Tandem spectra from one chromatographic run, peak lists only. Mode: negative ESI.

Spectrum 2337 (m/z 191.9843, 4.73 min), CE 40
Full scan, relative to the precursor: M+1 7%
59.014:100 107.926:6

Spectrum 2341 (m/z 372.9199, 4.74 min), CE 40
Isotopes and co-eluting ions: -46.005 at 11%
59.014:100 70.892:15 174.934:15 302.299:25 315.326:22 359.411:16

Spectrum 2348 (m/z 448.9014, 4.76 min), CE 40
51.943:75 88.684:100 101.137:88 123.880:90 128.557:93

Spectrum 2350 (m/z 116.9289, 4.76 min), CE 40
99.926:34 100.926:2 116.929:100

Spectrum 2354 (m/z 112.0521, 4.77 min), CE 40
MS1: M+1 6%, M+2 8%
71.203:2 71.791:3 97.278:2 112.052:100

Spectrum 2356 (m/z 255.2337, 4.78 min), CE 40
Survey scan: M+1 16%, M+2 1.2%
255.170:1 255.234:100 255.315:1

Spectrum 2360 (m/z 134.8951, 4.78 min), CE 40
55.947:1 99.926:5 129.904:1 134.895:100

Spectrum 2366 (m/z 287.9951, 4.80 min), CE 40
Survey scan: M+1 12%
53.783:6 59.014:100 59.321:8 116.757:8

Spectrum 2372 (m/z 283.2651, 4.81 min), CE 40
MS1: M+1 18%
283.189:1 283.265:100

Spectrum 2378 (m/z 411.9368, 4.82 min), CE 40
59.014:100 76.026:13 99.926:24 127.047:15 134.949:15 197.877:15 234.870:15 234.977:18 235.974:69

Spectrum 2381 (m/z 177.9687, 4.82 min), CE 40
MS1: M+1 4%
59.014:100 90.924:4

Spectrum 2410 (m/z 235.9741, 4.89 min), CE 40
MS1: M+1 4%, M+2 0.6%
59.014:100 191.984:8 235.974:5

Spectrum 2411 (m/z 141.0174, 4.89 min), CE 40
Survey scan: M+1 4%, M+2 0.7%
59.014:100

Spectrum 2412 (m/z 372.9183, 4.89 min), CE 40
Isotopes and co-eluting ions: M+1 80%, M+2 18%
58.028:14 59.014:100 133.883:14 149.915:16 174.934:17 236.974:17

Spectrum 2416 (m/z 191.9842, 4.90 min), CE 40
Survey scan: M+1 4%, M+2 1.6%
59.014:100 107.927:7

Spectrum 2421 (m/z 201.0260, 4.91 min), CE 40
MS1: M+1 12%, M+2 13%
59.014:100 99.926:45 100.926:4 157.036:5 158.894:7 159.894:5 201.026:11

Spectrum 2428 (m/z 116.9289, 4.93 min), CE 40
99.926:34 100.926:2 116.929:100

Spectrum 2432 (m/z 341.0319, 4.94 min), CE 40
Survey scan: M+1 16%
61.951:43 152.082:56 161.925:67 299.023:100 302.304:77

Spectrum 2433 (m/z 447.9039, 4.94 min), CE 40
75.880:76 94.874:90 337.113:89 432.997:92 437.677:100

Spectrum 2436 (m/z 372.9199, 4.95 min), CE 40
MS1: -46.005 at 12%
59.014:100 80.017:14 115.921:18 171.860:17 193.964:19 216.185:16 236.974:25 297.122:18

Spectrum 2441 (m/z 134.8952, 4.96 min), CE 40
99.926:6 134.895:100

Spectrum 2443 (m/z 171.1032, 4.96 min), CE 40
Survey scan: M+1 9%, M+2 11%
127.114:6 171.103:100

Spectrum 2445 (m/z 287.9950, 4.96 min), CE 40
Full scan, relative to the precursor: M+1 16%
59.014:100 74.034:7 77.943:7 227.971:8

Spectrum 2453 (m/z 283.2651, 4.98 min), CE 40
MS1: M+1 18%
151.026:1 283.265:100

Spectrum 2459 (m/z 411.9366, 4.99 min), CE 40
59.014:100 99.926:14 191.983:13 234.976:18 235.974:76 353.046:14

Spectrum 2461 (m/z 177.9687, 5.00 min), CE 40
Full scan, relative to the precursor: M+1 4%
59.014:100 90.924:4

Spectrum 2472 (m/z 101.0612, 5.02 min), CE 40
71.904:4 101.061:100

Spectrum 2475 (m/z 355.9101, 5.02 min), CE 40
59.014:80 87.102:60 147.867:68 285.177:65 302.300:100

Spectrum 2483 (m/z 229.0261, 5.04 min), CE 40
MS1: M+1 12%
53.915:10 60.958:9 167.930:24 229.026:100

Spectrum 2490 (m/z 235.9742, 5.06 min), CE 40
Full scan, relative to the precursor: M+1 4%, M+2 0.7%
59.014:100 191.985:8 235.974:5

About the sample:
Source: Mus musculus
Mass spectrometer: Thermo Q Exactive HF hybrid Orbitrap
Material: anterior cingulate cortex
Genotype: Shank3b knockout
Sample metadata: sample source: Anterior Cingulate Cortex; treatment: KO; chromatography: Reversed phase; Thermo Hypersil GOLD aQ (100 x 2.1mm,1.9um)
Dataset: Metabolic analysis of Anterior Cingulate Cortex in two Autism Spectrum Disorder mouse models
